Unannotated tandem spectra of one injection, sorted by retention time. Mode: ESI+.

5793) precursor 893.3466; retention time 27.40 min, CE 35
strong (>30%): 613.2325 861.1689
medium (5-30%): 645.1965 738.2033 770.1644
weak (<5%): 490.2711 595.3835 775.2078 817.1296 843.3150

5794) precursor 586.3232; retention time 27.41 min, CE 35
strong (>30%): 450.2451
medium (5-30%): 270.1428
weak (<5%): 388.3202 448.3115

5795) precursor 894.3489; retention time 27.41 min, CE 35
strong (>30%): 613.2374 861.1597 862.2081
medium (5-30%): 614.2520 645.1861 770.1721 771.2131
weak (<5%): 490.3114 738.0816 817.2628

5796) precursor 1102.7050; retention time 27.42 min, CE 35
strong (>30%): 665.3195 666.3661 1084.5797
medium (5-30%): 485.2919 486.3388 647.2448 648.4003 892.3513 971.1644 1044.4900

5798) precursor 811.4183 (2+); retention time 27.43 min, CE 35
strong (>30%): 680.1042 736.3212 737.0338 788.1290
medium (5-30%): 666.0370 680.9827 722.5820 1065.5815 1164.5320 1165.5469

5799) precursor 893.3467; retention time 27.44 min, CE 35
strong (>30%): 613.1744 861.1728
medium (5-30%): 645.1977 770.2197
weak (<5%): 448.1260 490.2911 738.1789 775.1865 817.2642

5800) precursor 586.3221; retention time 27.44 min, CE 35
strong (>30%): 450.2521
weak (<5%): 270.1603 388.3124 432.2258 448.1920

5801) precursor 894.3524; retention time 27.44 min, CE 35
strong (>30%): 614.2261 862.2846
medium (5-30%): 613.2361 771.2847 861.1688
weak (<5%): 490.1757 646.2055 739.2464 770.1928 818.2605

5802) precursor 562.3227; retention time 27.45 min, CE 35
strong (>30%): 270.2009 432.2372 500.3730
medium (5-30%): 252.1456 370.2310 418.3784 502.2851 533.4034 544.3156 548.8232

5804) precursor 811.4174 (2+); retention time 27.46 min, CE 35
strong (>30%): 680.1103 736.2654 736.9382 737.5424
medium (5-30%): 666.0522 680.9563 722.6310 787.9174 1164.5154 1165.5618

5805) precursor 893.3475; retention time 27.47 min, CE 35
strong (>30%): 613.1842 861.2587
medium (5-30%): 645.2584 770.2462 860.6447
weak (<5%): 448.2050 490.1053 738.1519 775.0760 843.3842

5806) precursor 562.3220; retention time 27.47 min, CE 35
strong (>30%): 270.2209 432.1901 500.2714
medium (5-30%): 252.2088 370.2288 418.3102 474.8248 533.4005 544.2050 548.8903

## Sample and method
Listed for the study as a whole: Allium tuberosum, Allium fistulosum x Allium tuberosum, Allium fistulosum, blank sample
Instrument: LTQ-FT (Thermo Fisher Scientific)
Sample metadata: cultivar: Kinumidori; tissue: leaf; organism: Allium tuberosum
Dataset: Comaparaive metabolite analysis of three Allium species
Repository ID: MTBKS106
